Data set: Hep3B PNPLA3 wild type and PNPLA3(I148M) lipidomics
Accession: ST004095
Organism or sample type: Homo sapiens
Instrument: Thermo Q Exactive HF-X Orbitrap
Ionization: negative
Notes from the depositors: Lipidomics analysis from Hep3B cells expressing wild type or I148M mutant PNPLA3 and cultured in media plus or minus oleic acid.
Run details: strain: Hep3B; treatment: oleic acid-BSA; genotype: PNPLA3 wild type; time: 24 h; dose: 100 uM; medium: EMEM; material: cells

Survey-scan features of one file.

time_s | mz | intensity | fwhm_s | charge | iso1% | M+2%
792 | 874.5013 | 3.8e4 | 6 | - | - | -
793 | 1379.8419 | 3.3e5 | 7 | 1 | 82 | 43
793 | 439.4157 | 2.0e5 | 86 | 1 | 39 | -
793 | 750.5445 | 1.6e5 | 8 | 1 | 56 | -
793 | 826.5013 | 8.4e4 | 7 | - | - | -
793 | 715.6130 | 7.9e4 | 18 | - | - | -
793 | 1486.0826 | 7.8e4 | 5 | 1 | 61 | -
793 | 825.6347 | 6.5e4 | 15 | - | - | -
793 | 1008.4726 | 6.0e4 | 7 | - | - | -
793 | 455.4109 | 5.1e4 | 16 | - | - | -
793 | 277.1446 | 3.9e4 | 17 | - | - | -
793 | 283.1917 | 3.6e4 | 40 | - | - | -
794 | 966.5664 | 2.1e5 | 27 | 1 | 71 | 23
794 | 946.5013 | 9.5e4 | 14 | 1 | 57 | -
794 | 742.6348 | 6.5e4 | 14 | - | - | -
794 | 736.6778 | 5.7e4 | 7 | - | - | -
794 | 764.5262 | 5.4e4 | 19 | - | - | -
794 | 924.5122 | 4.7e4 | 10 | - | - | -
794 | 888.5416 | 3.8e4 | 7 | - | - | -
795 | 1028.5367 | 8.6e4 | 20 | - | - | -
795 | 214.4839 | 7.3e4 | 4 | - | - | -
796 | 801.5737 | 3.3e5 | 8 | - | - | -
796 | 853.6448 | 1.9e5 | 17 | 1 | 59 | -
796 | 840.5758 | 1.9e5 | 17 | 1 | 55 | -
796 | 798.5273 | 8.1e4 | 15 | - | - | -
796 | 1480.8903 | 7.5e4 | 6 | 1 | 77 | -
796 | 314.1125 | 3.8e4 | 11 | - | - | -
797 | 915.5990 | 3.2e5 | 7 | 1 | 57 | 20
797 | 839.5628 | 1.0e5 | 14 | - | - | -
797 | 737.5823 | 6.3e4 | 18 | - | - | -
797 | 831.6889 | 6.0e4 | 7 | - | - | -
797 | 1035.5583 | 5.1e4 | 18 | - | - | -
797 | 853.5790 | 4.8e4 | 38 | - | - | -
797 | 901.5847 | 9.7e4 | 7 | 1 | 56 | -
797 | 820.5633 | 4.7e4 | 9 | - | - | -
797 | 216.8793 | 3.8e4 | 15 | - | - | -
797 | 285.2073 | 3.6e4 | 21 | - | - | -
798 | 800.5614 | 8.8e4 | 11 | - | - | -
798 | 1675.1705 | 5.0e4 | 6 | - | - | -
798 | 311.2229 | 3.9e4 | 12 | - | - | -
799 | 957.5700 | 3.1e5 | 6 | 1 | 55 | 23
799 | 777.6373 | 2.0e5 | 9 | 1 | 48 | -
799 | 1025.5565 | 9.1e4 | 6 | 1 | 51 | -
799 | 686.5739 | 6.8e4 | 6 | - | - | -
799 | 1019.5384 | 6.4e4 | 5 | - | - | -
799 | 359.0711 | 3.9e4 | 16 | - | - | -
799 | 474.2860 | 3.7e4 | 23 | - | - | -
800 | 863.6017 | 1.1e5 | 16 | - | - | -
800 | 843.5937 | 1.1e5 | 14 | - | - | -
800 | 407.1688 | 6.9e4 | 15 | - | - | -
800 | 315.2540 | 3.8e4 | 10 | - | - | -
801 | 811.5804 | 9.6e4 | 17 | 1 | 63 | -
801 | 1034.5537 | 8.9e4 | 26 | - | - | -
801 | 822.5275 | 7.4e4 | 7 | 1 | 45 | -
801 | 215.0922 | 3.8e4 | 16 | - | - | -
802 | 842.5338 | 1.6e5 | 8 | 1 | 54 | 22
802 | 735.5827 | 1.5e5 | 74 | - | - | -
802 | 842.5912 | 1.3e5 | 22 | - | - | -
802 | 910.5199 | 5.5e4 | 6 | - | - | -
802 | 1218.7337 | 4.5e4 | 7 | - | - | -
802 | 1345.7949 | 4.1e4 | 5 | 1 | 81 | -
803 | 862.5976 | 2.1e5 | 18 | - | - | -
803 | 873.6702 | 8.3e4 | 14 | 1 | 51 | -
803 | 827.5913 | 7.0e4 | 7 | - | - | -
803 | 215.1286 | 4.4e4 | 21 | - | - | -
803 | 1384.8392 | 4.1e4 | 5 | - | - | -
804 | 815.6345 | 5.9e4 | 5 | - | - | -
804 | 1104.7434 | 4.7e4 | 6 | - | - | -
804 | 803.6277 | 4.3e4 | 19 | - | - | -
805 | 212.9788 | 2.8e5 | 298 | - | - | -
805 | 1353.8253 | 2.7e5 | 8 | 1 | 74 | 34
805 | 925.5992 | 9.8e4 | 50 | - | - | -
805 | 299.2590 | 4.0e4 | 15 | - | - | -
806 | 789.6129 | 3.2e5 | 16 | 1 | 51 | 18
806 | 868.6079 | 7.4e4 | 27 | - | - | -
806 | 992.5813 | 6.4e4 | 14 | 1 | 53 | -
806 | 1421.8135 | 5.2e4 | 4 | 1 | 65 | -
807 | 1030.7051 | 2.5e5 | 7 | 1 | 63 | 23
807 | 344.9791 | 8.4e4 | 75 | - | - | -
808 | 904.6201 | 3.4e5 | 8 | 1 | 56 | -
808 | 655.4966 | 8.1e4 | 9 | 1 | 44 | -
808 | 750.5319 | 6.2e4 | 20 | - | - | -
808 | 848.5433 | 5.7e4 | 20 | - | - | -
808 | 1166.7445 | 5.1e4 | 6 | 1 | 56 | -
809 | 723.4867 | 5.5e4 | 7 | - | - | -
810 | 704.5239 | 3.1e5 | 9 | 1 | 42 | -
810 | 860.5633 | 9.5e4 | 6 | 1 | 54 | -
811 | 907.6264 | 8.3e4 | 17 | - | - | -
811 | 928.5499 | 4.5e4 | 7 | - | - | -
811 | 239.1287 | 3.6e4 | 19 | - | - | -
812 | 1022.5539 | 3.8e4 | 11 | - | - | -
813 | 877.5823 | 1.1e5 | 6 | - | - | -
813 | 610.5414 | 5.9e4 | 6 | - | - | -
813 | 210.8837 | 3.7e4 | 11 | - | - | -
813 | 930.5428 | 3.5e4 | 7 | - | - | -
814 | 1251.7943 | 1.3e5 | 6 | 1 | 65 | 31
814 | 674.5138 | 1.2e5 | 9 | 1 | 39 | -
814 | 808.5645 | 3.9e4 | 5 | - | - | -
814 | 1605.1830 | 3.8e4 | 11 | - | - | -
814 | 824.5425 | 1.7e5 | 14 | 1 | 60 | -
814 | 862.5575 | 1.2e5 | 12 | 1 | 54 | -
814 | 874.6094 | 1.2e5 | 8 | 1 | 65 | -
814 | 636.5191 | 7.2e4 | 7 | - | - | -
814 | 941.6121 | 6.2e4 | 5 | 1 | 72 | -
814 | 892.5321 | 5.7e4 | 14 | 1 | 75 | -
814 | 928.5318 | 5.3e4 | 6 | 1 | 56 | -
815 | 860.5450 | 2.0e5 | 7 | 1 | 54 | -
815 | 842.6474 | 1.1e5 | 24 | 1 | 37 | -
815 | 687.5219 | 7.9e4 | 6 | 1 | 59 | -
815 | 847.6176 | 6.8e4 | 14 | - | - | -
815 | 948.5502 | 5.5e4 | 14 | - | - | -
815 | 583.5305 | 4.8e4 | 25 | - | - | -
815 | 922.5159 | 4.2e4 | 5 | - | - | -
815 | 645.1508 | 4.2e4 | 22 | - | - | -
815 | 924.5250 | 3.6e4 | 5 | - | - | -
816 | 866.5164 | 8.1e4 | 11 | 1 | 64 | -
816 | 768.9441 | 6.7e4 | 8 | - | - | -
816 | 1542.1476 | 6.3e4 | 12 | 1 | 86 | -
816 | 1244.7501 | 5.9e4 | 6 | 1 | 96 | -
816 | 748.6169 | 4.0e4 | 22 | - | - | -
816 | 302.8288 | 3.8e4 | 13 | - | - | -
816 | 1580.1657 | 3.7e4 | 12 | - | - | -
817 | 882.5447 | 8.1e4 | 8 | 1 | 54 | -
817 | 1538.1152 | 5.3e4 | 5 | 1 | 114 | -
817 | 269.2124 | 4.2e4 | 59 | - | - | -
817 | 960.5526 | 3.6e4 | 14 | - | - | -
818 | 798.5273 | 2.8e5 | 10 | 1 | 49 | -
818 | 904.5311 | 2.6e5 | 8 | 1 | 47 | 20
818 | 841.6474 | 2.1e5 | 23 | - | - | -
818 | 898.5158 | 1.8e5 | 7 | 1 | 47 | -
818 | 214.1346 | 1.4e5 | 196 | - | - | -
818 | 966.5015 | 7.9e4 | 8 | 1 | 50 | -
818 | 1528.1307 | 4.6e4 | 8 | 1 | 81 | -
818 | 1568.1635 | 4.0e4 | 5 | - | - | -
818 | 835.5802 | 3.9e4 | 28 | - | - | -
819 | 912.5961 | 1.4e5 | 23 | - | - | -
819 | 972.5186 | 9.0e4 | 10 | 1 | 67 | -
819 | 1040.5039 | 5.3e4 | 8 | - | - | -
819 | 852.5161 | 4.7e4 | 10 | 1 | 81 | -
819 | 1004.6907 | 4.6e4 | 6 | - | - | -
819 | 486.9968 | 4.0e4 | 56 | - | - | -
819 | 242.9946 | 3.6e4 | 42 | - | - | -
821 | 870.6061 | 4.6e4 | 7 | 1 | 62 | -
822 | 924.5945 | 1.8e5 | 48 | - | - | -
822 | 866.5890 | 1.3e5 | 22 | 1 | 63 | -
822 | 954.5685 | 1.2e5 | 22 | - | - | -
822 | 913.5995 | 8.1e4 | 21 | - | - | -
822 | 808.5757 | 6.6e4 | 8 | - | - | -
822 | 297.2435 | 4.6e4 | 69 | - | - | -
822 | 980.5834 | 4.2e4 | 20 | - | - | -
823 | 950.6094 | 6.2e4 | 20 | 1 | 69 | -
823 | 299.2592 | 4.5e4 | 19 | - | - | -
824 | 903.6001 | 8.9e4 | 7 | 1 | 66 | -
824 | 681.5120 | 8.8e4 | 14 | 1 | 54 | -
824 | 749.5001 | 8.4e4 | 7 | - | - | -
824 | 297.1530 | 6.9e4 | 73 | - | - | -
824 | 637.5053 | 6.3e4 | 7 | 1 | 57 | -
824 | 356.1442 | 4.1e4 | 22 | - | - | -
824 | 462.3227 | 3.8e4 | 40 | - | - | -
824 | 1367.8413 | 1.9e5 | 7 | 1 | 61 | 30
824 | 955.5691 | 5.8e4 | 21 | - | - | -
824 | 294.9526 | 4.4e4 | 26 | - | - | -
824 | 988.6943 | 4.2e4 | 6 | - | - | -
824 | 894.6237 | 3.9e4 | 38 | 1 | 70 | -
824 | 326.1877 | 3.8e4 | 53 | - | - | -
824 | 329.2335 | 3.6e4 | 40 | - | - | -
825 | 1261.8151 | 2.0e5 | 6 | 1 | 80 | 36
825 | 888.5809 | 6.8e4 | 20 | - | - | -
825 | 1022.5545 | 5.0e4 | 11 | - | - | -
825 | 1040.6560 | 4.8e4 | 9 | 1 | 71 | -
825 | 886.5205 | 4.7e4 | 6 | 1 | 60 | -
825 | 819.5298 | 4.3e4 | 6 | - | - | -
826 | 1180.7587 | 1.4e5 | 7 | 1 | 60 | 21
826 | 818.5360 | 8.2e4 | 5 | 1 | 56 | -
828 | 838.5975 | 2.0e5 | 17 | - | - | -
828 | 1399.8672 | 7.4e4 | 5 | 1 | 81 | 31
828 | 956.6124 | 4.6e4 | 7 | - | - | -
828 | 1133.7051 | 3.9e4 | 10 | - | - | -
829 | 594.5471 | 1.2e5 | 6 | 1 | 27 | -
829 | 891.6815 | 1.0e5 | 13 | 1 | 60 | -
829 | 304.9140 | 8.6e4 | 42 | - | - | -
829 | 662.5349 | 6.3e4 | 6 | - | - | -
829 | 214.4806 | 5.9e4 | 11 | - | - | -
829 | 816.6344 | 4.9e4 | 5 | - | - | -
830 | 840.5751 | 2.9e5 | 12 | 1 | 63 | -
830 | 1014.7108 | 2.0e5 | 7 | 1 | 67 | 24
830 | 848.5430 | 1.5e5 | 7 | 1 | 53 | -
830 | 962.6780 | 5.9e4 | 6 | 1 | 62 | -
830 | 1438.8781 | 4.8e4 | 6 | - | - | -
830 | 1218.7346 | 4.3e4 | 7 | 1 | 88 | -
831 | 564.5361 | 2.4e5 | 7 | 1 | 38 | -
831 | 868.6069 | 1.5e5 | 18 | 1 | 53 | -
831 | 916.5315 | 4.3e4 | 4 | 1 | 74 | -
832 | 600.5131 | 2.2e5 | 7 | 1 | 41 | 33
832 | 627.5323 | 2.0e5 | 7 | 1 | 48 | 11
832 | 636.5581 | 1.0e5 | 8 | 1 | 53 | -
832 | 839.6003 | 9.3e4 | 19 | - | - | -
832 | 704.5459 | 8.3e4 | 8 | 1 | 44 | -
832 | 288.9365 | 4.8e4 | 44 | - | - | -
832 | 703.5483 | 4.3e4 | 15 | - | - | -
832 | 1247.3091 | 4.1e4 | 9 | 1 | 104 | -
832 | 1008.5394 | 3.6e4 | 28 | - | - | -
833 | 378.9185 | 6.7e4 | 32 | - | - | -
833 | 214.4769 | 5.4e4 | 20 | - | - | -
833 | 888.6791 | 4.8e4 | 6 | 1 | 48 | -
834 | 249.9637 | 2.3e5 | 57 | 1 | 26 | -
834 | 1277.8096 | 6.5e4 | 6 | 1 | 84 | 55
834 | 707.5291 | 6.0e4 | 7 | 1 | 51 | -
834 | 784.5840 | 4.3e4 | 29 | - | - | -
835 | 329.0327 | 2.0e5 | 34 | - | - | -
835 | 1212.7835 | 5.7e4 | 8 | 1 | 70 | -
835 | 741.5442 | 4.3e4 | 16 | - | - | -
836 | 228.9055 | 1.1e5 | 14 | - | - | -
836 | 775.5148 | 6.4e4 | 6 | - | - | -
836 | 715.5289 | 4.7e4 | 15 | - | - | -
837 | 316.9479 | 9.3e4 | 37 | - | - | -
837 | 446.9058 | 4.6e4 | 25 | - | - | -
838 | 1235.7999 | 2.7e5 | 7 | 1 | 68 | 30
838 | 384.9355 | 1.8e5 | 21 | - | - | -
838 | 264.9344 | 8.2e4 | 52 | - | - | -
838 | 1341.8256 | 6.4e4 | 9 | 1 | 76 | -
838 | 224.8800 | 3.9e4 | 18 | - | - | -
839 | 271.0161 | 1.5e5 | 24 | - | - | -
839 | 212.9105 | 7.4e4 | 30 | - | - | -
839 | 275.0765 | 4.1e4 | 29 | - | - | -
840 | 776.5484 | 1.5e5 | 34 | - | - | -
840 | 232.9864 | 9.7e4 | 31 | - | - | -
840 | 868.6540 | 9.2e4 | 7 | 1 | 66 | -
840 | 657.4752 | 5.1e4 | 31 | - | - | -
840 | 216.8793 | 5.0e4 | 19 | - | - | -
840 | 221.8785 | 3.8e4 | 30 | - | - | -
841 | 821.5919 | 3.4e5 | 8 | 1 | 27 | -
841 | 718.5400 | 7.3e4 | 10 | 1 | 45 | -
841 | 233.9303 | 6.6e4 | 47 | - | - | -
841 | 219.8783 | 5.4e4 | 29 | - | - | -
841 | 1497.9049 | 4.9e4 | 7 | 1 | 81 | -
841 | 212.9645 | 4.0e4 | 58 | - | - | -
841 | 452.9231 | 3.5e4 | 31 | - | - | -
842 | 862.6087 | 2.6e5 | 8 | 1 | 49 | 65
842 | 904.6199 | 1.3e5 | 7 | 1 | 60 | -
842 | 988.6945 | 1.0e5 | 6 | 1 | 69 | 27
843 | 753.5773 | 1.5e5 | 7 | 1 | 51 | -
843 | 207.0883 | 6.0e4 | 71 | - | - | -
843 | 858.5801 | 6.0e4 | 14 | - | - | -
843 | 1159.7197 | 5.7e4 | 12 | 1 | 81 | -
843 | 1044.8570 | 4.9e4 | 17 | - | - | -
843 | 992.5170 | 4.9e4 | 7 | - | - | -
843 | 204.9400 | 4.0e4 | 36 | - | - | -
844 | 930.5466 | 1.4e5 | 7 | 1 | 56 | -
844 | 299.9191 | 1.4e5 | 41 | - | - | -
844 | 917.6137 | 1.1e5 | 10 | 1 | 71 | -
844 | 300.0965 | 1.1e5 | 32 | - | - | -
844 | 870.6214 | 9.5e4 | 29 | - | - | -
844 | 736.5853 | 6.1e4 | 31 | - | - | -
844 | 629.4436 | 4.5e4 | 57 | - | - | -
844 | 908.5585 | 3.6e4 | 6 | - | - | -
844 | 662.5736 | 2.4e5 | 6 | 1 | 44 | -
844 | 730.5649 | 1.9e5 | 6 | 1 | 41 | -
844 | 685.5898 | 1.5e5 | 15 | 1 | 54 | 15
844 | 859.5836 | 1.2e5 | 17 | 1 | 44 | -
844 | 924.5291 | 7.6e4 | 8 | 1 | 49 | -
844 | 998.5344 | 7.2e4 | 6 | 1 | 50 | -
844 | 878.5296 | 4.0e4 | 4 | - | - | -
844 | 230.9860 | 3.7e4 | 8 | - | - | -
845 | 912.5730 | 1.3e5 | 6 | 1 | 48 | -
845 | 811.5819 | 9.4e4 | 18 | - | - | -
845 | 666.5103 | 7.7e4 | 46 | - | - | -
845 | 777.5494 | 7.5e4 | 22 | - | - | -
845 | 733.6075 | 4.1e4 | 9 | - | - | -
845 | 980.5630 | 3.7e4 | 5 | - | - | -
846 | 972.5189 | 1.3e5 | 8 | - | - | -
846 | 778.6371 | 8.5e4 | 17 | - | - | -
846 | 742.6322 | 7.9e4 | 28 | - | - | -
846 | 752.5612 | 6.8e4 | 9 | - | - | -
846 | 236.9298 | 6.3e4 | 41 | - | - | -
846 | 1066.6730 | 5.0e4 | 7 | 1 | 64 | -
846 | 650.5172 | 4.9e4 | 21 | - | - | -
846 | 748.6171 | 4.6e4 | 29 | - | - | -
846 | 1075.8850 | 4.3e4 | 15 | - | - | -
846 | 210.8837 | 4.1e4 | 32 | - | - | -
846 | 1538.1161 | 3.6e4 | 5 | 1 | 132 | -
847 | 772.5708 | 5.2e4 | 7 | - | - | -
847 | 750.5333 | 4.8e4 | 8 | - | - | -
847 | 774.8030 | 4.6e4 | 5 | - | - | -
847 | 762.3844 | 4.1e4 | 8 | - | - | -
848 | 904.5310 | 2.6e5 | 7 | 1 | 56 | -
848 | 932.6389 | 1.4e5 | 11 | 1 | 61 | -
848 | 882.5444 | 7.0e4 | 9 | 1 | 70 | -
848 | 853.5266 | 5.5e4 | 6 | - | - | -
848 | 829.5936 | 5.3e4 | 6 | - | - | -
848 | 852.5177 | 5.2e4 | 7 | - | - | -
848 | 1040.5057 | 5.1e4 | 8 | 1 | 75 | -
848 | 202.9285 | 4.3e4 | 12 | - | - | -
848 | 826.5170 | 3.8e4 | 5 | - | - | -
848 | 653.5488 | 3.8e4 | 9 | - | - | -
848 | 950.5249 | 3.7e4 | 5 | - | - | -
849 | 762.6012 | 2.0e5 | 31 | 1 | 51 | -
849 | 1095.8530 | 1.7e5 | 18 | 1 | 80 | 29
849 | 1351.8458 | 1.5e5 | 7 | 1 | 88 | 35
849 | 1465.8385 | 1.5e5 | 7 | 1 | 71 | 37
849 | 898.5148 | 1.3e5 | 7 | 1 | 77 | -
849 | 865.5786 | 1.1e5 | 6 | - | - | -
849 | 485.0001 | 9.7e4 | 76 | - | - | -
849 | 966.5013 | 6.7e4 | 8 | 1 | 70 | -
849 | 221.1545 | 5.8e4 | 14 | - | - | -
849 | 973.5215 | 5.0e4 | 7 | - | - | -
849 | 232.9311 | 4.9e4 | 49 | - | - | -
849 | 950.6099 | 4.8e4 | 13 | 1 | 56 | -
849 | 920.5074 | 3.9e4 | 6 | - | - | -
849 | 749.6038 | 3.8e4 | 5 | - | - | -
849 | 472.0823 | 3.5e4 | 30 | - | - | -
849 | 1232.7487 | 3.5e4 | 6 | - | - | -
850 | 1024.6613 | 3.3e5 | 6 | 1 | 60 | 20
850 | 310.9311 | 1.1e5 | 43 | - | - | -
850 | 965.6227 | 8.1e4 | 6 | 1 | 46 | -
850 | 831.5525 | 3.5e4 | 11 | - | - | -
851 | 897.6320 | 2.8e5 | 9 | 1 | 57 | 16
851 | 551.5413 | 4.0e4 | 59 | - | - | -
852 | 840.6132 | 2.0e5 | 12 | 1 | 53 | -
852 | 769.6241 | 1.8e5 | 11 | 1 | 41 | -
852 | 847.6055 | 1.3e5 | 10 | 1 | 38 | -
852 | 934.6544 | 1.1e5 | 11 | 1 | 57 | -
852 | 991.6573 | 8.8e4 | 5 | 1 | 58 | -
852 | 1104.5570 | 5.3e4 | 6 | - | - | -
853 | 1196.7880 | 1.7e5 | 7 | 1 | 76 | 35
853 | 826.6398 | 1.6e5 | 9 | 1 | 42 | -
853 | 241.9961 | 7.0e4 | 40 | - | - | -
853 | 959.5981 | 4.9e4 | 8 | - | - | -
854 | 1367.8416 | 8.6e4 | 7 | 1 | 83 | -
854 | 581.1385 | 4.2e4 | 17 | - | - | -
854 | 802.5974 | 4.1e4 | 11 | - | - | -
854 | 984.5572 | 3.6e4 | 4 | - | - | -
854 | 963.5690 | 1.4e5 | 30 | - | - | -
854 | 970.5885 | 7.7e4 | 6 | - | - | -
854 | 1098.5396 | 6.4e4 | 7 | - | - | -
855 | 866.6292 | 1.2e5 | 12 | - | - | -
855 | 1030.5531 | 1.1e5 | 9 | 1 | 61 | -
855 | 889.5795 | 7.9e4 | 5 | - | - | -
855 | 1688.2025 | 6.3e4 | 10 | - | - | -
855 | 1166.5242 | 4.9e4 | 5 | - | - | -
856 | 871.6165 | 2.4e5 | 12 | 1 | 47 | -
856 | 1036.5698 | 1.4e5 | 9 | 1 | 48 | -
856 | 743.6043 | 1.4e5 | 23 | - | - | -
856 | 833.0362 | 9.9e4 | 11 | - | - | -
856 | 910.6449 | 7.5e4 | 8 | - | - | -
856 | 947.5902 | 7.3e4 | 7 | - | - | -
857 | 226.9656 | 1.1e5 | 68 | - | - | -
857 | 965.6398 | 1.1e5 | 5 | 1 | 92 | -
857 | 454.4349 | 7.6e4 | 76 | - | - | -
858 | 800.6248 | 1.9e5 | 10 | 1 | 55 | -
858 | 509.4940 | 1.2e5 | 7 | - | - | -
858 | 1617.2499 | 8.5e4 | 5 | - | - | -
858 | 555.4982 | 6.1e4 | 15 | - | - | -
858 | 208.4030 | 4.3e4 | 6 | - | - | -
859 | 786.5276 | 1.5e5 | 11 | 1 | 53 | -
859 | 1594.1967 | 1.3e5 | 13 | 1 | 86 | -
859 | 688.5893 | 1.2e5 | 5 | - | - | -
859 | 411.3844 | 7.5e4 | 21 | - | - | -
859 | 499.4357 | 7.0e4 | 19 | - | - | -
859 | 397.3688 | 6.9e4 | 21 | - | - | -
860 | 994.5977 | 2.1e5 | 6 | 1 | 54 | -
860 | 481.3325 | 1.5e5 | 32 | - | - | -
860 | 1138.7466 | 1.3e5 | 11 | - | - | -
860 | 834.0493 | 6.5e4 | 11 | - | - | -
860 | 968.5228 | 6.4e4 | 5 | - | - | -
860 | 699.4972 | 5.3e4 | 38 | - | - | -
861 | 1646.2325 | 3.0e5 | 8 | 1 | 77 | 43
861 | 906.5465 | 2.9e5 | 8 | 1 | 40 | -
861 | 849.5981 | 1.6e5 | 31 | - | - | -
861 | 1673.2497 | 1.1e5 | 6 | - | - | -
861 | 702.5868 | 6.9e4 | 22 | - | - | -
861 | 1062.5875 | 6.5e4 | 7 | - | - | -
861 | 988.5808 | 1.3e5 | 22 | 1 | 79 | -
861 | 884.5607 | 1.3e5 | 8 | - | - | -
861 | 1542.1448 | 1.2e5 | 4 | 1 | 115 | -
861 | 770.9616 | 1.2e5 | 5 | - | - | -
861 | 1627.1674 | 1.0e5 | 7 | - | - | -
861 | 925.6543 | 8.6e4 | 17 | - | - | -
861 | 214.6561 | 6.3e4 | 17 | - | - | -
862 | 900.5294 | 2.8e5 | 7 | 1 | 35 | -
862 | 1620.2149 | 2.4e5 | 21 | 1 | 106 | 67
862 | 1584.1947 | 2.1e5 | 9 | 1 | 109 | -
863 | 214.4772 | 2.5e5 | 19 | - | - | -
863 | 1516.1310 | 2.3e5 | 9 | 1 | 115 | 58
863 | 1644.2702 | 1.2e5 | 8 | - | - | -
863 | 815.5566 | 1.0e5 | 8 | - | - | -
863 | 468.4504 | 8.3e4 | 33 | - | - | -
864 | 924.6505 | 2.9e5 | 13 | - | - | -
864 | 214.4800 | 2.1e5 | 10 | - | - | -
864 | 916.5697 | 1.2e5 | 24 | - | - | -
864 | 302.8279 | 1.0e5 | 9 | - | - | -
864 | 903.6036 | 7.2e4 | 20 | - | - | -
864 | 208.4029 | 7.1e4 | 10 | - | - | -
865 | 852.6583 | 3.2e5 | 7 | 1 | 64 | -
865 | 738.6708 | 1.8e5 | 8 | - | - | -
865 | 750.5119 | 1.8e5 | 7 | - | - | -
865 | 1600.1505 | 1.2e5 | 11 | 1 | 128 | -
865 | 1626.1646 | 1.1e5 | 11 | - | - | -
865 | 302.8323 | 9.0e4 | 18 | - | - | -
865 | 850.6007 | 8.8e4 | 24 | - | - | -
